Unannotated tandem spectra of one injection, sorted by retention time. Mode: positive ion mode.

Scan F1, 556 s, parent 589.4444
mass                  relative abundance
158.9629              73
184.8903              159
216.9195              129
226.9512              90
252.8763              129
284.9857              57
301.1706              57
305.1075              46
305.1724              507
306.1767              95
307.1536              55
320.8665              55
332.2021              47
333.1157              67
333.2025              597
335.2127              49
352.8952              55
363.9262              56
422.8886              82
587.4326              139
587.5477              947
589.4433              999

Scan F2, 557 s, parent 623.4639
mass                  relative abundance
127.0705              27
183.8516              24
211.0934              284
212.1012              80
216.9219              40
226.9514              126
250.1505              27
306.1538              24
352.8010              39
369.2336              29
395.3649              74
488.8629              31
489.7725              25
580.4036              28
585.2318              27
599.7424              28
620.3775              128
620.4526              109
621.2668              40
621.4189              162
621.4539              130
623.4618              999

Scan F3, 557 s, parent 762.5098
mass                  relative abundance
101.0742              51
158.9609              36
206.1380              36
226.9519              118
244.1646              36
362.9215              29
409.2811              31
423.2605              34
430.9116              33
641.9304              43
719.9103              34
740.0099              39
758.5228              30
759.5383              68
759.5746              58
759.9358              30
760.0370              95
760.5431              116
762.5104              999

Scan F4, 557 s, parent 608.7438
mass                  relative abundance
175.1362              57
197.1120              69
244.1674              61
247.8293              114
248.1630              97
325.2178              64
342.2207              62
389.2482              71
409.2754              70
505.3322              58
563.3727              88
605.3754              83
605.4422              136
608.7440              999

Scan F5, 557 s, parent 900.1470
mass                  relative abundance
117.0901              156
158.9627              142
186.1272              175
226.9556              193
389.2543              151
505.3428              112
563.3877              158
566.8958              140
621.4084              237
679.4578              331
680.4620              182
737.5067              217
793.5299              164
795.5412              252
815.0412              173
879.5986              147
880.2755              114
897.6378              237
897.6850              213
898.6085              142
898.6468              177
900.1442              999

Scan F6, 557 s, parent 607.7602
mass                  relative abundance
81.0325               459
175.1323              450
186.1240              288
200.9494              283
247.8302              441
319.1914              454
331.2076              283
389.2492              446
438.2919              283
447.2913              423
496.3159              274
505.3322              261
516.3475              315
563.3812              369
604.4067              585
604.4648              679
604.5431              270
605.4388              999

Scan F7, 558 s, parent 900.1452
mass                  relative abundance
99.0784               83
117.0886              104
158.9660              74
226.9506              306
273.1829              116
360.2504              79
447.2958              103
505.3358              200
563.3753              194
621.4109              82
677.4335              74
679.4531              196
737.5067              123
795.5268              135
814.5331              155
853.6008              101
872.5857              81
880.2834              94
895.6890              81
896.6098              106
897.6622              195
900.1465              999

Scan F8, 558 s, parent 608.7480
mass                  relative abundance
117.0908              112
175.1311              84
215.1457              99
244.1675              71
247.8336              81
371.2429              66
380.2513              57
389.2560              136
447.2985              84
467.3082              66
496.3225              60
505.3379              69
563.3799              71
605.4211              120
605.4665              65
606.4398              80
608.7430              999

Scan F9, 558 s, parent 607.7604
mass                  relative abundance
101.0963              286
117.0925              734
157.1219              303
175.1339              344
215.1485              328
247.8351              535
267.1792              294
306.2070              559
331.2044              357
337.1041              319
389.2532              311
438.2841              357
447.2925              303
467.3071              381
554.3669              328
563.3844              290
604.4320              357
605.4424              999
607.7620              290

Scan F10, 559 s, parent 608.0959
mass                  relative abundance
99.0795               588
117.0913              534
186.1255              650
215.1467              862
244.1667              725
247.8308              705
273.1833              520
325.2154              581
380.2551              691
389.2550              588
438.2951              520
447.2981              999
505.3391              787
554.3770              568
605.4476              944

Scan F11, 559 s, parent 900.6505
mass                  relative abundance
117.0910              131
175.1364              104
226.9500              119
389.2604              151
447.2924              196
505.3347              234
561.3628              112
563.3781              187
621.4210              216
679.4615              257
737.4968              182
795.5502              182
853.5826              155
872.5919              126
873.0623              104
880.2876              135
880.6008              103
897.6680              309
898.6747              187
898.9474              133
899.1369              200
900.6491              999

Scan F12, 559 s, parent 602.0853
mass                  relative abundance
117.0920              184
158.9637              184
186.1222              161
215.1447              175
226.9509              412
233.1720              145
247.8227              114
267.1740              172
273.1872              315
319.1866              347
351.2216              144
409.2649              165
409.7626              142
438.2908              260
443.3503              479
447.2898              174
485.3628              152
505.3383              154
599.4224              999
599.7323              549
600.0735              214
600.4263              536

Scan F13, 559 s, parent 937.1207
mass                  relative abundance
226.9522              110
362.9308              45
430.9034              35
634.8621              30
732.5294              34
880.2995              38
881.6132              30
901.6230              83
902.1245              105
902.6235              922
903.0055              39
903.1306              999
903.5374              38
903.6293              398
904.0593              37
904.1356              178
904.6312              58
933.6892              86
933.7505              34
934.7032              57
935.6060              29
937.1185              30

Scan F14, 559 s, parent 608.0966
mass                  relative abundance
81.0322               668
117.0887              559
157.1197              488
175.1315              493
186.1257              626
215.1470              951
247.8287              999
267.1757              879
305.8744              596
313.2024              488
331.2059              481
389.2570              602
438.2943              674
447.2923              584
467.3044              704
503.3242              644
505.3318              764
563.3759              746
604.4050              530
605.4067              897
606.4559              692

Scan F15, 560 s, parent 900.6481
mass                  relative abundance
117.0914              156
175.1321              118
226.9508              193
331.2127              117
389.2506              264
447.2905              291
505.3351              380
563.3747              300
619.4071              118
621.4222              196
679.4662              212
737.4985              235
795.5408              260
852.5602              112
853.5893              152
854.5915              133
872.5742              226
897.5917              223
898.6143              147
898.9429              129
899.1390              160
900.6468              999

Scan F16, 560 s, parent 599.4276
mass                  relative abundance
81.0286               123
90.9773               140
158.9649              98
159.0842              79
201.0864              58
226.9502              226
233.1770              67
247.8327              59
267.1851              65
273.1887              164
313.1986              58
317.1687              57
362.9246              132
380.2446              91
409.2657              58
409.7724              130
438.2837              70
443.3474              530
444.3545              118
447.2929              84
597.4556              102
599.4203              999

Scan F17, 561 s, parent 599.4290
mass                  relative abundance
117.0901              397
158.9662              354
186.1181              169
209.1352              209
215.1425              142
226.9517              999
233.1713              144
247.8282              166
267.1778              147
273.1842              209
313.1996              158
315.1660              169
331.2090              155
351.2264              316
362.9284              267
429.2814              155
443.3495              642
444.3521              147
447.2971              318
485.3716              158
596.3789              171
597.4030              220

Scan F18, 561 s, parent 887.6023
mass                  relative abundance
99.0793               49
101.0973              54
117.0903              100
186.1248              75
215.1460              55
226.9501              96
244.1650              53
273.1886              100
389.2569              64
447.3007              56
505.3355              84
563.3813              91
864.6003              102
865.1052              72
865.6027              67
883.6011              59
883.6729              54
884.6246              68
884.6913              48
885.5928              303
885.6558              76
887.6011              999

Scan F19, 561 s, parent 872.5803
mass                  relative abundance
87.0449               29
117.0926              8
139.0723              7
226.9523              27
364.7303              8
585.3372              9
701.4769              9
707.4568              10
792.0400              12
820.5518              12
821.0519              14
821.5394              8
826.5616              17
849.5817              60
850.0751              76
850.5721              50
869.6096              18
869.6553              15
870.1006              50
870.5303              8
870.6041              84
872.5799              999

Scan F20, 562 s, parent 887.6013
mass                  relative abundance
157.1196              39
175.1337              53
215.1467              95
226.9538              107
235.1637              44
244.1706              34
302.2123              71
331.2026              34
331.2297              37
447.2974              59
505.3353              46
563.3790              57
679.4619              59
737.4988              40
795.5587              40
864.5965              83
865.1070              63
883.6655              207
884.6160              64
884.6738              101
885.6060              117
887.6055              999

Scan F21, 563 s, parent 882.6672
mass                  relative abundance
87.0443               28
117.0903              26
175.1391              35
217.1034              49
226.9541              28
243.9414              26
291.2197              40
409.2733              33
416.3117              27
864.6050              51
865.1103              43
865.6018              35
878.9426              31
879.2888              37
879.5989              74
879.9389              41
880.2808              283
880.6127              521
880.8450              30
880.9512              360
881.1664              37
882.6736              999

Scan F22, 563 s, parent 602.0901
mass                  relative abundance
117.0916              171
158.9642              218
226.9520              999
247.8342              446
248.1643              201
273.1917              161
315.1580              174
317.1691              362
319.1910              159
343.2222              176
362.9277              278
380.2472              211
389.2590              203
438.2863              186
439.2889              179
447.2956              240
467.3059              188
547.4974              171
599.4087              664
599.7316              531
600.0732              342
600.4479              317

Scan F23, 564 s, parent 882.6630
mass                  relative abundance
216.9199              21
226.9505              44
233.1775              29
337.0997              22
345.2036              28
467.8059              20
629.4146              27
864.5830              25
878.4915              23
878.6116              21
878.9596              31
879.1079              38
879.3034              41
879.4193              21
879.5458              39
879.6231              55
879.9229              45
880.2820              215
880.6110              338
880.9493              359
881.0634              41
882.6666              999

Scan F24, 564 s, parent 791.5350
mass                  relative abundance
157.1221              99
226.9530              73
460.1731              47
511.3076              52
556.7693              44
747.4851              93
748.4951              51
764.5240              98
764.8671              82
765.2156              56
765.5060              43
768.5526              67
770.0690              51
787.5178              48
787.5641              123
788.0240              80
788.5311              90
788.5724              130
789.0516              90
789.5083              76
789.5615              250
791.5354              999

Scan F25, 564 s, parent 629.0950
mass                  relative abundance
158.9623              243
226.9514              431
247.8391              97
315.1605              226
317.2190              141
339.1927              94
343.1783              111
344.2395              158
345.2054              94
349.2007              189
608.7415              94
609.4127              615
609.5096              89
609.7567              532
610.0853              608
610.4464              101
625.8959              101
626.4086              101
626.4675              115
627.3955              184
627.4547              547
629.0953              999

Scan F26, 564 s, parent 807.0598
mass                  relative abundance
150.1316              72
158.9619              97
203.1406              54
226.9501              244
362.9264              84
365.1339              72
460.2853              54
471.3313              86
498.8938              49
659.4469              49
738.4907              49
753.1586              61
783.2050              64
784.4722              50
785.5553              55
803.2025              50
803.6099              267
804.0652              54
804.5704              173
805.2379              56
805.5577              146
807.0573              999

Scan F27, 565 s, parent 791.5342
mass                  relative abundance
158.9651              47
216.9161              23
226.9483              53
365.1297              25
420.8849              29
430.9126              26
488.8739              24
627.4232              28
740.0030              23
764.8519              56
765.1894              36
768.5267              50
769.5467              22
787.5229              31
787.5727              61
788.5179              60
788.5803              54
788.9818              33
789.0626              102
789.1134              26
789.5524              101
791.5369              999

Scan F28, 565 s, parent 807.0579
mass                  relative abundance
217.1814              42
226.9521              158
227.9641              45
298.9691              52
353.2293              44
362.9320              73
471.3355              74
487.3227              41
765.2294              43
782.8663              57
783.5345              81
783.8704              71
785.5339              90
802.6039              119
803.0364              48
803.2239              53
803.5921              163
804.0686              113
804.5554              81
804.6071              88
805.5480              243
807.0537              999

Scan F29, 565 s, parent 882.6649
mass                  relative abundance
90.9764               75
158.9629              73
337.1189              40
340.7846              39
402.9529              50
516.3187              57
553.3538              41
607.3063              43
612.4111              45
845.3775              40
864.6060              89
865.0893              51
878.9733              69
879.1044              65
879.5862              169
879.6547              72
880.1141              68
880.2838              686
880.3886              52
880.6138              737
880.9504              594
882.6645              999

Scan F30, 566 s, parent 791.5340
mass                  relative abundance
101.0719              36
157.1235              36
184.8859              45
226.9522              79
242.2848              32
490.8665              30
723.4956              46
747.4918              34
764.8238              38
764.8768              32
765.2031              34
768.5212              96
769.0332              39
769.5228              36
770.0311              55
787.5150              38
787.5657              78
788.5789              38
788.9214              36
789.0569              79
789.5660              154
791.5350              999

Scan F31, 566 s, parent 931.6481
mass                  relative abundance
87.0432               25
226.9515              106
252.8785              26
587.5409              27
589.4343              20
597.4622              23
701.4996              20
880.9728              21
901.5981              66
902.0964              56
902.6241              164
903.1232              123
903.6359              55
904.1467              48
906.7521              20
927.6558              61
928.1494              19
928.6576              46
929.1859              46
929.6506              73
930.1176              30
931.6464              999

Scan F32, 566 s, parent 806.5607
mass                  relative abundance
99.0793               30
150.1293              35
158.9640              58
226.9519              59
294.9400              54
362.9245              35
491.5764              32
498.9102              40
724.4958              27
770.8483              33
782.8629              78
783.2081              75
783.5107              27
787.0440              31
802.5490              75
802.6077              163
802.8820              50
803.5587              101
803.6260              121
804.0982              28
804.5757              92
806.5574              999

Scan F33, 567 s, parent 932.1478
mass                  relative abundance
158.9634              19
226.9531              25
337.1010              16
587.5460              30
624.8461              18
629.4703              14
679.4618              14
793.5114              16
880.6057              17
880.9603              21
901.6036              53
902.0966              66
902.6256              65
903.1244              81
903.6281              54
927.6296              22
928.6534              32
929.1635              72
929.6712              79
930.1709              34
930.6378              255
932.1476              999

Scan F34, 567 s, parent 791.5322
mass                  relative abundance
90.9753               67
200.9505              49
226.9526              109
227.2033              49
335.2067              49
488.8801              56
740.5164              38
758.5092              38
764.5079              39
764.8629              107
765.1965              63
768.5318              53
769.0328              49
770.0198              48
787.5543              79
788.0178              36
788.5380              69
788.5907              106
788.8693              68
789.0523              105
789.5590              168
791.5358              999

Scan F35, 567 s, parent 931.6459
mass                  relative abundance
117.0906              12
226.9503              12
331.2250              12
362.9283              15
430.9152              11
456.8289              14
563.3653              10
844.0594              11
880.2615              11
901.6106              44
902.0425              10
902.0992              34
902.6229              70
903.1218              33
903.6165              12
927.6398              32
928.6399              23
929.0923              12
929.1758              55
929.6671              92
930.0663              13
931.6462              999

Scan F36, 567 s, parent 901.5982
mass                  relative abundance
87.0455               17
203.1244              17
226.9502              77
587.5504              17
589.4484              43
850.0746              19
850.5828              19
878.6030              87
879.1045              69
879.5938              24
879.6226              23
880.1041              42
880.9463              24
881.2737              29
898.6445              22
898.9578              24
899.1245              71
899.2886              26
899.4092              17
899.6268              144
899.9323              24
901.6003              999

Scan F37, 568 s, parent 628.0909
mass                  relative abundance
117.0910              124
118.0926              63
158.9613              89
175.1341              63
186.1237              211
226.9556              223
247.8269              100
267.1779              76
302.2060              81
343.1880              62
363.9103              62
467.3105              60
503.3189              77
525.8535              62
563.3714              58
564.3883              73
609.4254              67
621.4197              127
625.4233              113
625.4843              264
626.5076              63
628.0869              999

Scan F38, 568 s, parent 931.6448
mass                  relative abundance
226.9528              18
302.2048              11
331.2163              9
365.1360              9
389.2846              9
505.3395              9
621.4191              9
679.4705              9
737.5051              14
879.0915              9
880.5964              9
901.5988              51
902.1075              38
902.6161              34
903.1400              17
927.6473              18
927.6943              11
927.8442              9
928.6397              23
929.1640              36
929.6696              71
931.6458              999

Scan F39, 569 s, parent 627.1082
mass                  relative abundance
81.0318               259
99.0793               337
117.0898              482
158.9629              301
226.9491              361
233.1749              294
243.1351              213
247.8299              524
305.8760              202
369.2368              198
389.2578              259
390.2608              216
408.9501              188
621.4167              471
624.6410              273
625.3318              237
625.4263              230
625.4906              999

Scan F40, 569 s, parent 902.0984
mass                  relative abundance
87.0439               18
226.9549              11
430.9158              11
498.9103              9
736.5641              8
842.2449              9
878.5995              61
879.0942              52
879.5974              29
880.1057              9
880.2675              12
880.6310              14
880.9581              12
881.2844              9
898.9545              15
899.1271              75
899.2732              25
899.6149              112
899.9575              16
900.1262              48
900.3027              12
902.0995              999

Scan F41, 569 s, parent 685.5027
mass                  relative abundance
123.0436              23
268.1669              25
317.9314              24
323.1295              28
344.2283              33
399.2127              25
400.2208              30
401.1607              31
401.2277              999
402.2350              195
532.3934              25
582.7429              29
628.7556              101
629.0981              70
629.4391              26
630.1009              34
665.9708              30
666.2159              40
666.4604              24
683.4777              151
683.5395              52
685.4999              934

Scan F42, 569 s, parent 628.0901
mass                  relative abundance
158.9642              80
186.1223              76
226.9520              94
273.1835              91
302.2018              68
305.8720              75
313.1939              61
317.1727              97
325.2269              71
331.2092              80
343.2231              89
389.2487              90
445.2770              62
467.3139              71
505.3379              96
563.3721              81
621.4129              94
625.4103              99
625.4904              215
626.4182              78
626.5089              75
628.0872              999

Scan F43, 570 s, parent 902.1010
mass                  relative abundance
87.0431               13
226.9491              25
371.2312              8
430.9127              16
849.5785              12
850.0837              16
850.5803              11
878.6002              82
879.1013              69
879.5974              33
880.0943              18
880.6124              14
880.9223              10
898.2260              9
898.9338              18
899.1246              70
899.2733              20
899.6161              94
899.9471              10
900.1315              43
900.2825              9
902.1030              999

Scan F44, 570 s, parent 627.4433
mass                  relative abundance
117.0898              478
244.1656              276
247.8245              270
267.1796              654
302.2033              330
313.2019              267
317.1743              575
331.2029              264
343.2216              311
344.9029              239
345.2047              267
387.2349              273
389.2477              550
409.2718              374
438.2833              254
447.2918              286
505.3356              553
561.3605              336
563.3608              415
621.4170              349
624.4413              393
625.4941              999

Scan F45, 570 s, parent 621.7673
mass                  relative abundance
81.0308               156
117.0917              228
186.1209              137
216.9248              126
226.9496              169
247.8262              276
307.1825              129
340.3521              164
380.2428              133
409.2716              131
445.2816              135
447.2839              150
505.3306              158
583.3802              150
618.4084              225
618.7477              925
619.0800              999
619.3655              668
619.4134              725
619.4424              647
619.4853              480
619.7524              196

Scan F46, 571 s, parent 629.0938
mass                  relative abundance
81.0320               8
117.0917              13
157.1036              5
157.1203              8
175.1329              5
186.1217              13
226.9509              7
247.8301              9
248.1623              5
267.1754              11
273.1859              6
313.1976              6
317.1691              10
447.2980              6
496.3349              6
563.3592              6
621.4273              14
625.4942              14
626.4230              6
626.4956              11
627.4545              20
629.0939              999

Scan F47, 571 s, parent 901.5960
mass                  relative abundance
87.0440               37
88.0513               11
226.9511              58
233.1733              11
498.8950              12
850.5771              14
856.6069              13
878.5973              81
879.1005              96
879.6036              51
880.0980              20
880.2939              13
880.6144              16
880.9494              18
897.6283              19
898.4550              13
898.6672              18
899.1170              31
899.2860              29
899.6152              79
899.8456              12
901.5974              999

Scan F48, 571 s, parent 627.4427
mass                  relative abundance
81.0308               229
99.0786               177
157.1020              351
157.1225              183
186.1270              209
215.1408              179
226.9491              556
267.1768              299
317.1735              588
343.2192              180
345.2011              421
389.2518              329
409.2690              177
409.7705              193
447.2876              516
467.3127              215
505.3306              219
561.3638              209
563.3746              291
621.4175              367
625.4037              185
625.4916              999

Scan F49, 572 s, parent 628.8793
mass                  relative abundance
81.0472               5
99.0999               8
117.1119              9
186.1599              7
215.1867              7
226.9946              7
267.2298              11
286.9095              5
317.2308              20
325.2813              6
389.3248              8
505.4282              8
563.4835              8
621.5427              6
625.6132              11
626.6041              7
627.2264              8
628.8795              999

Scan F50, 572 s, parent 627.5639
mass                  relative abundance
81.0476               268
117.1136              298
175.1689              283
186.1587              396
215.1772              234
226.9936              492
247.8782              275
317.2325              999
318.2350              405
351.2929              232
371.3118              307
380.3192              205
389.3266              245
438.8731              275
447.3840              305
496.4263              270
505.4328              202
563.4743              471
621.5339              511
625.6124              750
627.5692              486

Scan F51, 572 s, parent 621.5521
mass                  relative abundance
81.0455               145
117.1113              314
175.1628              154
186.1585              297
215.1844              154
244.2106              182
247.8799              294
267.2259              246
313.2605              117
331.2896              112
380.3241              146
389.3247              207
409.3445              113
438.3689              225
447.3807              194
467.3972              151
505.4287              130
618.8651              772
619.1973              999
619.4782              474
619.5296              599
619.8549              177

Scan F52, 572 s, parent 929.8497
mass                  relative abundance
117.1087              106
226.9959              152
244.2119              104
389.3249              193
447.3777              123
503.4245              105
505.4270              236
561.4658              188
563.4825              193
621.5377              328
679.5870              213
737.6438              215
792.7458              165
795.7015              139
796.6930              130
901.7664              239
902.2824              154
925.8160              103
926.8112              142
926.8699              121
927.8276              200
929.8407              999

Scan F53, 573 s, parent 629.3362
mass                  relative abundance
81.0620               6
117.1349              10
215.2249              5
227.0408              8
247.9256              7
267.2775              8
305.9919              7
317.2931              27
325.3436              5
331.3363              7
438.4577              5
447.4663              6
467.9895              6
505.5241              7
563.5919              7
621.6582              10
625.7385              10
626.7411              8
627.3447              7
627.6971              18
627.7324              12
629.3361              999

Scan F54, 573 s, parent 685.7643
mass                  relative abundance
108.0129              19
217.0042              19
227.0379              51
244.0304              26
399.3651              36
401.3826              999
402.2679              26
402.3890              263
403.3901              36
404.3966              21
628.6475              22
629.0029              82
629.3416              134
629.6702              75
630.0106              31
666.9576              21
682.7075              22
682.7542              21
683.7455              148
683.8359              33
684.2363              35
685.7650              952

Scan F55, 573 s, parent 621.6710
mass                  relative abundance
81.0632               191
99.1182               230
117.1366              203
186.1928              240
244.2602              234
247.9189              359
267.2789              418
351.3608              152
380.3981              180
389.3986              208
409.4286              303
438.4570              152
438.9628              208
447.4642              217
563.5933              180
573.5806              146
618.1321              151
618.6346              183
618.9792              999
619.3152              767
619.6411              794
619.9797              259

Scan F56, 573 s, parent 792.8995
mass                  relative abundance
91.0116               18
101.1133              18
159.0262              18
217.0089              20
227.0416              21
284.9270              20
343.3506              20
365.2690              20
376.4604              22
482.4851              24
483.5046              24
489.0519              20
505.5200              19
623.7122              17
747.7800              22
759.4243              24
788.3709              16
789.8572              46
790.3353              20
790.7584              20
790.8905              25
792.9011              999

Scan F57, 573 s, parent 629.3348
mass                  relative abundance
117.1358              7
157.1797              7
186.1953              7
227.0392              6
247.9234              7
267.2787              6
286.9690              5
305.9887              8
317.2947              29
318.2964              9
325.3387              7
389.3950              6
447.4636              7
467.4881              6
505.5310              10
621.6609              6
625.7367              10
626.7354              9
627.3438              8
627.6912              15
627.7328              8
629.3364              999

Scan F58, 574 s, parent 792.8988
mass                  relative abundance
101.1084              20
217.0010              24
227.0413              44
341.3516              19
355.3734              19
365.2765              22
513.5440              33
555.5728              19
556.9512              19
662.0790              20
727.7595              18
747.7867              24
748.7861              23
769.8219              22
788.8595              33
789.8491              60
789.9914              20
790.3485              26
790.8629              29
790.9260              29
791.1785              18
792.9012              999

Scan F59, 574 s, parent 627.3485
mass                  relative abundance
99.1190               90
117.1345              140
186.1959              140
215.2271              105
247.9233              148
248.2673              134
267.2805              179
305.9930              89
317.2941              999
318.3010              222
325.3442              102
325.6806              116
380.3932              87
389.4029              87
409.4243              194
438.4564              166
447.4609              109
505.5265              142
563.5898              179
621.6502              172
622.6620              118
625.7405              573

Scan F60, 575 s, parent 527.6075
mass                  relative abundance
91.0113               69
133.1391              31
162.1678              48
212.0851              27
215.1879              158
216.1942              34
227.0363              194
233.1944              44
243.2318              39
244.2319              58
295.0553              24
327.2973              24
363.0610              36
381.2168              32
388.9994              61
457.4539              28
524.5285              68
524.7953              50
524.9642              24
525.2139              49
525.4911              59
527.6068              999

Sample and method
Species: Homo sapiens
MS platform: maXis
Study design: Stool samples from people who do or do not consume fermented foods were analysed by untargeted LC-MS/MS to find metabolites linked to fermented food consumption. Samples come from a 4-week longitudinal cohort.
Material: feces
Title: Danone fermentation study
